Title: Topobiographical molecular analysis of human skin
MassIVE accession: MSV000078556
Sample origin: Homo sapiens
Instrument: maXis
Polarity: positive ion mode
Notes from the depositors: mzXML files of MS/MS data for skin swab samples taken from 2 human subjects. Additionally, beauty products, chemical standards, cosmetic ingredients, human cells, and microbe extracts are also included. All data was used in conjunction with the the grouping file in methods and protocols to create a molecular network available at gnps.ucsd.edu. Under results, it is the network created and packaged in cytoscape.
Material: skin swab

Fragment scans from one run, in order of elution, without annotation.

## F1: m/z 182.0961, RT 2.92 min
163.1310 999
107.0691 112
164.1342 108

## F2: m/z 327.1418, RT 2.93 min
163.1308 999
107.0680 228
295.1319 166
163.0717 150
137.0566 123
133.0625 80
164.1327 75
185.1122 74
211.1689 71
286.2894 70
108.0744 62
285.2787 58
247.0966 56
94.0381 49
275.2024 47
251.1210 46
297.0548 43
325.1964 43

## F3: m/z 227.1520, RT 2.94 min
209.1511 999
127.1095 906
109.0983 528
123.0785 430
191.1416 404
149.1312 401
151.1094 370
133.1005 332
173.1313 249
169.1195 227
125.0931 217
121.1006 215
167.1409 208
171.0988 175
139.1103 167
123.1155 165
153.0907 165
210.1540 158

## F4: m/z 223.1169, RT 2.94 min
214.1221 999
163.1335 765
221.1129 530
207.0677 481
123.0780 345
160.0700 333
138.0496 321
163.0684 321
221.0754 321
110.0266 308
170.9675 308
149.1061 296
167.1006 296
201.0842 296
108.9760 284
126.1452 284
152.0557 284
160.0524 284

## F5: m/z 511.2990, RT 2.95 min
267.1539 999
268.1580 384
181.0470 205
269.1570 108
285.1229 89
153.0502 82
343.0967 82
129.9585 57
199.0674 57
273.0825 55
279.1214 53
301.0834 53
325.1184 53
354.1117 53
137.0553 51
169.0453 51
505.4957 51
125.0578 49

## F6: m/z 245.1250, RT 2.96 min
125.0941 999
227.1248 748
171.0991 546
189.1092 471
201.0795 173
219.0861 162
153.0886 139
107.0861 136
190.1123 121
126.0994 107
131.0383 92
111.0760 90
97.0991 87
92.0561 75
124.9823 75
136.0804 75
143.0368 75
243.0722 75

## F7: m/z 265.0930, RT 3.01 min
205.0834 999
173.0583 733
190.0604 375
217.0834 309
203.0673 224
115.0519 187
145.0630 155
235.0933 141
206.0865 131
209.1151 121
174.0623 99
155.0576 90
218.0870 78
223.0942 75
127.0505 66
147.0428 66
102.0450 59
117.0702 59

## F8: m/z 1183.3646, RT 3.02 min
603.2031 999
604.2057 292
605.2072 130
265.1028 76
441.1505 60
599.2563 53
890.3171 49
440.1445 46

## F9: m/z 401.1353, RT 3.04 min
211.0919 999
212.0952 126
383.1606 125
217.0871 67
185.1052 60
381.1711 59
399.1866 56
399.3009 46
231.0798 42
247.0543 41
337.1489 41

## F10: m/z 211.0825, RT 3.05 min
149.0570 999
105.0321 656
109.0987 609
151.1467 590
133.0981 533
119.0829 514
151.1103 466
173.1328 447
191.0616 400
209.0779 390
150.0612 381
135.1160 343
195.1005 343
125.0600 285
195.0783 285
175.1478 267
109.0602 257
182.1004 257

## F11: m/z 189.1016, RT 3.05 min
125.0950 999
171.0982 493
97.1011 273
107.0853 216
126.0959 155
153.0895 102
143.1039 98
145.0626 67
172.1022 67
93.0724 55
124.0615 51
161.0928 49
165.0611 49
165.9768 49
121.0594 45
125.9867 45
154.0892 45
98.1049 43

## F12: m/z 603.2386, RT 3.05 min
415.1602 999
416.1632 426
245.0672 399
227.0567 371
263.0784 285
365.1332 131
209.0444 94
265.1423 90
228.0602 88
417.1616 82
246.0731 75
211.0942 73
264.0792 73
181.0466 71
291.1122 67
289.1007 65
167.0646 55
209.0876 55

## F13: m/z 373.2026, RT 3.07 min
211.1674 999
193.1568 285
135.1149 243
212.1701 176
175.1454 129
109.0997 124
119.0840 88
106.0696 55
194.1610 50

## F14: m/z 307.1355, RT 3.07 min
305.1349 999
215.0910 651
149.0964 587
105.0744 539
247.0818 539
143.0368 381
149.1353 381
152.1121 381
208.9797 381
279.1014 365
289.8856 365
291.1495 365
106.0365 349
132.0566 349
211.1625 349
97.9621 333
137.0912 333
253.0576 333

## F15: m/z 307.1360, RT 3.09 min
305.1375 999
253.0039 695
255.1711 586
200.0300 564
211.1149 500
221.0538 500
179.0734 478
201.1126 478
207.0070 478
291.1790 478
140.1388 456
286.2816 456
129.0535 435
158.0940 435
243.1187 435
127.0736 413
181.0930 413
231.0612 413

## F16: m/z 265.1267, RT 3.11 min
263.1210 999
249.1428 966
155.1025 818
99.0414 606
111.0801 557
229.1431 540
205.1233 491
209.1128 491
151.0741 459
171.1156 426
227.0689 426
244.0743 426
173.0573 409
250.1485 409
133.0935 393
200.0917 393
231.0762 393
257.9579 393

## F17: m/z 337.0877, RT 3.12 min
335.1800 999
249.1447 129
213.0953 121
287.0759 105
99.0395 101
310.7197 101
173.0717 98
304.2076 98
139.1051 94
244.0763 94
253.0480 94
257.2527 94
293.1510 94
308.1177 94
234.0596 90
217.0812 86
266.0676 86
266.0967 86

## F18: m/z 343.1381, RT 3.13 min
163.0730 999
105.0315 288
164.0764 111
181.0472 70
216.0834 52
170.0571 49
205.0436 45
106.0365 42
313.1461 41
325.1183 41

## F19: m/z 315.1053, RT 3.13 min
149.0579 999
105.0320 399
313.1548 136
150.0599 100
177.0912 98
225.0504 79
276.0374 72
151.0703 69
182.0628 67
178.1008 65
291.9472 62
184.0803 60
106.0354 55
133.1027 55
178.1300 55
216.0776 55
250.0524 55
193.1282 53

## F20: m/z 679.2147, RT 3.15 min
365.1340 999
337.1019 462
366.1373 197
338.1062 172
335.1885 88
367.2093 85
181.0465 57
109.0653 47
351.1735 47
616.9962 44
592.8364 43

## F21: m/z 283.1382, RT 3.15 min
253.0809 999
199.0554 620
281.1657 620
215.1464 579
123.0406 519
206.1241 519
223.1219 500
201.0153 480
249.0475 480
142.9441 459
159.0805 459
223.1605 459
165.0499 439
204.0797 439
107.0461 420
131.1056 420
177.1576 420
193.0565 420

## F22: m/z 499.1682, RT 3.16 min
337.1023 999
338.1024 269
497.1840 265
181.0474 175
496.6856 154
335.1753 145
408.1094 128
370.1219 124
271.0952 115
311.1581 115
339.1071 115
496.1809 115
497.2752 111
444.0935 107
457.1768 107
267.0837 102
295.0810 102
315.1583 102

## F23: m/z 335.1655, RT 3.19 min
149.0584 999
105.0331 794
150.0610 735
145.0890 485
106.0361 426
247.0966 367
108.0688 353
171.1105 353
258.0985 338
178.1280 323
230.9856 323
227.1310 309
297.1782 309
246.1661 294
260.1628 294
263.2246 294
141.0723 279
183.0651 279

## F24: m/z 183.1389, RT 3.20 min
156.1366 999
157.1389 147
181.0474 146
153.0504 42

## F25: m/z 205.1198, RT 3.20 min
178.1178 999
119.0834 171
196.1261 134
196.1042 128
156.9909 123
188.0860 123
201.0829 123
147.0159 107
123.0471 102
184.0722 102

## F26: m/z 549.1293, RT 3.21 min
337.1017 999
365.1338 252
233.0762 232
338.1068 227
181.0466 186
366.1380 108
546.6378 85
546.1522 57
526.9771 47
185.0770 43
547.1423 43
133.9689 42
155.0935 42
373.0267 42

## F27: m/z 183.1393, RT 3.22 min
156.1364 999
181.0475 141
157.1389 124
153.0519 41

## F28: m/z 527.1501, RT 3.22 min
181.0476 999
343.0997 199
185.0780 193
325.0907 161
199.0577 138
182.0513 135
344.1023 120
153.0518 119
154.0593 67
125.0565 54
326.0925 45

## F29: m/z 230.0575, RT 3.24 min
149.0580 999
211.0946 895
105.0324 301
150.0610 178
212.0974 137
106.0367 82
197.0101 59
178.9997 49
153.0821 44
215.0219 44
147.1172 42
201.0969 42
218.0722 42
150.1299 40
228.2289 40

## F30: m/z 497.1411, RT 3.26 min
151.0371 999
313.0886 389
295.0770 222
169.0497 191
185.0790 189
125.0568 168
153.0524 160
152.0398 147
154.0600 131
337.1070 100
279.1354 95
170.0497 67
297.1519 67
127.0354 64
275.0957 54
186.0817 52
109.0258 51
390.1255 51

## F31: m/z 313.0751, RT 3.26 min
149.0569 999
105.0307 484
279.1356 87
238.1084 82
151.0390 78
150.0627 74
295.0790 69
200.0130 67
211.0750 67
133.0981 60
228.0759 58
229.0728 58
272.0445 58
125.0956 56
136.0108 56
144.0515 56
146.9726 56
171.1105 56

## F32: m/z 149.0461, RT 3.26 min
105.0321 999
106.0330 187
128.0661 174
124.0438 153
95.0792 146
122.0194 146
123.0450 139
129.9993 139
108.0192 132
147.0931 132

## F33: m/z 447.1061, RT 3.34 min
249.0743 999
275.0522 902
357.1317 449
401.1216 378
217.0480 254
117.0687 226
231.0627 223
276.0540 223
155.0673 210
325.1045 205
221.0610 172
206.0684 167
265.0821 155
250.0782 140
351.0819 140
145.0663 137
383.1116 137
251.0642 129

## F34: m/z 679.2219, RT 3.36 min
365.1353 999
337.1025 610
366.1349 272
677.3629 160
335.1833 157
109.0653 75
338.1033 75
550.1953 72
666.8690 72
169.0905 69
152.0018 67
158.0915 67
323.0426 67
121.0594 64
202.0059 64
291.0715 64
307.1589 64
351.2093 64

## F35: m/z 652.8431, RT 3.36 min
337.1015 999
338.1045 188
205.0485 62
642.8916 54
177.1109 49
642.3771 49
365.1441 44
337.2030 42
650.8915 40

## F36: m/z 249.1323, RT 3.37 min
209.0659 999
210.1136 874
179.1452 799
119.0856 724
179.1053 699
237.0501 699
188.0791 674
137.0586 649
147.0353 649
191.0479 649
143.0296 599
229.0859 599
190.0626 575
199.1031 575
247.0886 575
135.1127 550
142.0754 550
206.0270 550

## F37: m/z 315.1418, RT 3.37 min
279.1347 999
149.0575 964
105.0319 430
313.1599 323
211.0729 217
280.1390 209
225.0889 198
150.0606 163
297.1421 160
237.0896 142
241.0808 123
199.0713 96
177.0909 85
162.1079 81
129.0695 79
133.0592 79
249.1385 77
107.0463 73

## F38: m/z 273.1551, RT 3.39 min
201.1093 999
129.0529 734
111.0423 656
149.0589 512
183.1013 332
101.0584 276
165.0902 147
112.0469 137
137.0916 131
147.0653 129
130.0591 115
155.1023 99
202.1098 91
237.0990 91
97.0669 83
105.0339 83
156.0582 75
174.0724 72

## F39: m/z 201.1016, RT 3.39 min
129.0531 999
111.0425 883
101.0591 475
183.0975 145
155.1042 142
147.0625 82
102.0598 72
112.0456 70
130.0570 55
160.1001 50
122.0655 48
124.0770 43
138.0473 43

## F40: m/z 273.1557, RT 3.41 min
111.0422 999
129.0527 790
201.1095 773
183.0979 242
101.0584 114
149.0577 91
202.1123 81
165.0878 74
203.1105 72
147.0651 67
112.0462 54
138.9809 49
155.1069 45
140.1153 44
211.0397 42
165.0432 40
178.0770 40

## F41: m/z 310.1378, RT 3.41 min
273.1668 999
291.1776 765
201.1102 756
111.0419 212
292.1807 162
274.1703 134
202.1144 121
101.0581 114
129.0524 99
275.0783 63

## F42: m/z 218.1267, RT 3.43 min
201.1101 999
129.0529 253
202.1140 190
111.0428 138
183.1003 117
101.0595 49
184.1012 45
130.0571 44

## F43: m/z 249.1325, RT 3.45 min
229.0812 999
217.0485 739
194.1212 695
145.0614 608
115.0501 543
124.0813 522
121.0658 500
171.0765 500
225.1248 500
247.1347 500
134.0654 478
169.0671 478
195.0809 478
218.0928 478
247.0651 456
247.0932 456
119.0117 434
160.0838 434

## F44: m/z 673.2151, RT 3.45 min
151.0379 999
313.0886 662
181.0473 655
182.0490 217
169.0475 210
343.1020 195
469.1060 188
457.1592 185
470.1030 185
225.1091 181
332.1511 148
137.0581 138
226.1098 138
199.0578 134
314.0953 123
627.0514 119
149.0586 109
517.1525 105

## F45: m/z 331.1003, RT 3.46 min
149.0578 999
105.0306 380
299.0894 351
208.0495 191
153.0619 172
240.0397 153
271.0957 153
167.0484 150
300.0941 144
275.1906 131
210.0633 128
293.2152 128
181.0645 118
212.0417 115
256.0716 115
316.0889 105
224.0475 102
181.1170 99

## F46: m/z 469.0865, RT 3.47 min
467.2570 999
189.0498 676
231.0671 446
169.0776 430
128.0526 415
435.2596 415
452.6562 400
217.0636 384
195.0921 354
234.0596 354
269.0930 354
409.2185 354
221.1335 338
237.1112 338
301.0568 338
452.1276 338
467.1180 338
211.9273 323

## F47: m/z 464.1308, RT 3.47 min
249.0732 999
217.0469 482
205.0844 340
293.0631 244
189.0525 209
250.0779 209
385.1274 193
331.1109 163
115.0530 150
447.1180 145
173.0574 137
190.0597 115
123.0420 112
231.0594 104
218.0509 94
155.0548 88
278.0494 88
386.1300 86

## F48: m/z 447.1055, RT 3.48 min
249.0742 999
217.0467 716
331.1166 423
293.0639 188
145.0612 181
250.0753 171
218.0538 140
255.0583 105
115.0522 102
332.1160 100
117.0668 93
205.0859 85
155.0601 75
189.0528 72
238.0565 69
127.0496 65
173.0594 65
174.0276 63

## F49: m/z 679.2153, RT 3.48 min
365.1339 999
337.1011 517
366.1393 276
233.0817 71
338.1062 69
339.1777 65
181.0469 63
676.3877 57
296.1030 53
676.2274 53
311.1405 51
384.1599 51
481.1223 51
194.0605 49
492.7791 49
522.2429 49
383.6652 47
479.1531 47

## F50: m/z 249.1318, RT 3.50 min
242.1152 999
165.1888 896
149.1328 861
167.0285 861
179.0307 861
211.0656 826
124.0460 792
152.1145 792
160.0749 792
247.0885 792
95.0462 758
142.0540 758
199.1170 758
207.0956 758
230.0747 758
126.9816 723
161.0095 723
237.1295 723

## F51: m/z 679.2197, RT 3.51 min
365.1333 999
337.1013 713
366.1364 283
338.1065 135
105.0308 110
367.1421 107
365.1834 99
367.2160 99
335.1819 96
240.0562 85
463.9520 85
263.1568 83
260.0505 77
319.1165 74
195.0976 69
453.7650 69
575.7756 69
159.0026 63

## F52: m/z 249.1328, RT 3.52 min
217.0468 999
173.0579 513
135.0792 416
156.0780 375
197.0715 375
234.0566 375
175.0731 361
107.0831 347
127.0723 347
184.0803 347
211.0945 347
215.1784 347
105.0662 333
121.0593 333
103.0514 319
132.0497 319
145.0650 319
156.0582 319

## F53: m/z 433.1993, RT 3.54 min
307.1672 999
308.1706 314
107.0468 264
349.1801 260
131.0466 248
361.1769 237
187.1085 144
173.0930 131
379.1913 107
213.1261 102
132.0510 97
121.0602 87
239.0893 78
105.0678 77
233.0756 76
189.1235 71
133.0485 68
319.1635 67

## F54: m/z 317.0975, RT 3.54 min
149.0581 999
105.0313 293
150.0627 162
107.0487 160
189.0033 103
249.0300 98
185.0392 95
291.0273 91
283.1696 88
97.0277 83
98.9734 81
177.0923 74
251.0989 72
254.2576 72
227.0801 67
215.0793 64
264.0898 64
184.0938 62

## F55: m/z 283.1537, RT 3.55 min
107.0468 999
189.1257 296
108.0512 178
147.0791 124
223.0891 124
133.0626 118
248.2417 76
281.1472 76
265.1433 67
275.1430 67
224.0957 63
265.0729 59
223.2110 57
132.0566 55
163.0798 55
161.1332 52
215.0997 52
115.0511 50

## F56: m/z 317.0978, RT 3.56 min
149.0581 999
105.0317 315
150.0626 172
177.0868 146
299.1453 133
308.1158 90
152.0679 67
247.0841 67
201.0012 61
314.2095 61
97.8657 59
117.0743 59
259.1475 59
273.9900 59
98.9715 56
109.1005 56
148.0544 56
217.0783 56

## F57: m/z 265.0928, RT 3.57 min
205.0839 999
173.0573 455
190.0600 284
217.0843 267
203.0668 246
115.0531 209
145.0635 205
235.0942 175
206.0872 169
128.0588 140
223.0887 124
174.0627 88
144.0557 78
102.0447 76
191.0639 71
218.0835 70
91.0546 67
219.0984 65

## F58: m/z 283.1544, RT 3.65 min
107.0471 999
189.1237 286
147.0782 153
108.0515 151
133.0630 88
105.0323 82
135.1127 78
281.1732 69
249.1459 63
273.0956 63
232.0716 61
203.9660 53
205.1916 53
219.0482 53
265.1458 53
163.0290 51
175.1100 51
230.1010 51

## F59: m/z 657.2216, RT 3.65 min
181.0470 999
343.0989 317
107.0481 158
339.1567 131
313.1649 126
283.0822 117
315.1630 106
483.7947 106
145.0633 87
207.0708 87
150.0861 85
123.0074 82
466.9374 82
109.0258 79
137.0539 76
153.0577 76
235.1041 76
253.1208 76

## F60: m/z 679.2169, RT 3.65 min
365.1323 999
337.1021 697
366.1342 270
338.1083 163
339.0999 89
367.1397 60
241.0954 56
232.0897 54
225.1100 52
247.1247 52
181.0562 50
211.0974 50
365.0558 50
135.0434 48
447.6660 48
516.3032 48
598.1438 48
677.3392 48

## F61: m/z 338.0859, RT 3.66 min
303.1474 999
207.1013 970
116.1489 794
124.1191 676
209.0601 676
251.0910 676
320.1794 676
123.0097 617
125.0578 617
299.0627 617
333.1182 617
207.1328 588
215.1201 588
273.1087 588
321.1584 588
175.0337 559
336.1730 412

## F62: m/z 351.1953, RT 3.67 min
349.1957 999
349.1617 733
191.0835 404
109.0776 379
156.0705 316
236.0286 303
304.1000 303
305.0994 303
131.1055 291
203.0697 291
99.0850 278
132.0428 278
167.1031 278
291.1867 278
311.1824 278
267.1518 266
299.0352 266
124.0415 253

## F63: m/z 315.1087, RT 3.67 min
149.0576 999
150.0631 318
105.0324 179
313.1617 168
263.1955 79
106.0343 61
139.0066 59
260.0793 57
281.1675 54
313.2691 54
153.0944 52
263.1704 52
286.0460 52
291.0544 52
123.1177 50
148.9823 50
191.1055 50
203.1065 50

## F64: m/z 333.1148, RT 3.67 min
149.0573 999
150.0617 232
105.0315 180
279.1903 139
145.0889 87
137.0609 84
193.0867 84
151.0570 81
155.1034 81
264.1017 75
191.0972 73
201.0941 73
130.0604 70
133.1577 70
183.9939 70
209.1116 70
256.0583 70
183.0674 67

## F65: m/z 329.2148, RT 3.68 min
149.0582 999
105.0313 345
247.0795 160
279.1934 119
234.1995 100
300.1639 100
231.0520 97
242.1214 97
283.2318 97
293.1782 97
209.1521 93
259.1759 93
107.0851 89
185.0797 89
271.0753 89
91.0478 85
93.0296 82
211.1783 82

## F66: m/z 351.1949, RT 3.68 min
349.1947 999
263.0870 508
349.1591 508
117.0721 226
273.1251 219
143.1057 211
203.1377 211
93.0679 203
123.0410 203
123.1155 203
205.1176 203
231.1004 203
142.0848 195
183.1347 195
333.2524 195
155.1104 187
228.1059 187
272.1042 187

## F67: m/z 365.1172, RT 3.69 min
195.0966 999
196.1026 164
278.1489 113
363.1775 110
229.0724 93
155.1059 83
345.1576 66
206.0840 61
276.1365 61
286.1133 61
309.2285 61
347.2055 61
93.0181 59
166.0946 59
211.1038 59
244.1064 59
247.0836 59
277.1053 59

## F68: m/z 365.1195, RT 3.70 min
195.0965 999
201.1105 552
363.2123 210
243.1001 193
165.0831 173
277.1066 165
202.1151 137
181.0482 117
283.1595 117
277.1447 109
363.1719 109
147.1172 105
235.1255 105
239.0285 105
296.7088 105
180.9405 101
210.0905 101
124.0482 97

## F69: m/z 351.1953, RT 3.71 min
349.1963 999
349.1248 292
209.0630 219
113.1453 212
129.0647 197
105.0662 175
171.0974 175
330.1349 175
213.1011 168
339.6562 168
127.0713 160
189.1300 160
327.0175 160
330.0951 160
137.1005 153
219.1012 153
251.1540 153
183.1024 146

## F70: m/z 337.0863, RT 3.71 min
335.1815 999
236.0837 137
238.9640 132
279.1512 132
303.1855 132
156.0557 122
237.1127 122
289.1007 122
127.0578 117
217.0842 117
238.0827 117
335.1441 117
335.2181 117
113.0565 112
207.1385 112
277.1749 107
285.1423 102
108.0523 97

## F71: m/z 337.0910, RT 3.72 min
335.1795 999
137.0329 178
156.0904 173
211.0801 162
99.0414 140
164.0842 140
277.1053 140
108.9988 135
301.2120 135
98.9564 130
125.0956 130
151.0619 130
167.0491 130
263.1117 130
149.1012 119
277.0789 119
158.9976 113
299.1761 113

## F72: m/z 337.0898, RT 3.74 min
335.1790 999
335.2095 270
183.0997 173
201.1124 173
125.0978 153
149.0575 153
137.8767 148
202.1104 143
179.1016 138
150.0665 132
263.0923 132
318.0980 132
211.1349 127
222.1102 127
123.0780 122
173.1214 122
111.0445 117
219.0305 117

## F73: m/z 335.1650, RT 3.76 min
150.0601 999
105.0311 619
333.2034 508
238.0366 476
205.1160 444
165.0636 412
326.1336 412
236.0958 396
97.0276 381
109.0652 381
252.1317 381
217.0665 349
280.1352 349
149.0588 333
213.0953 333
299.1969 333
333.1681 333
106.0364 317

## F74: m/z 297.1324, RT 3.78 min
177.0893 999
237.0882 980
279.1348 760
209.1136 641
257.2453 490
99.0790 421
223.0759 396
295.1866 352
211.0723 251
225.0936 233
250.0980 233
251.1013 220
261.1232 195
263.2084 182
269.1214 176
289.1546 176
151.1107 170
167.0799 170
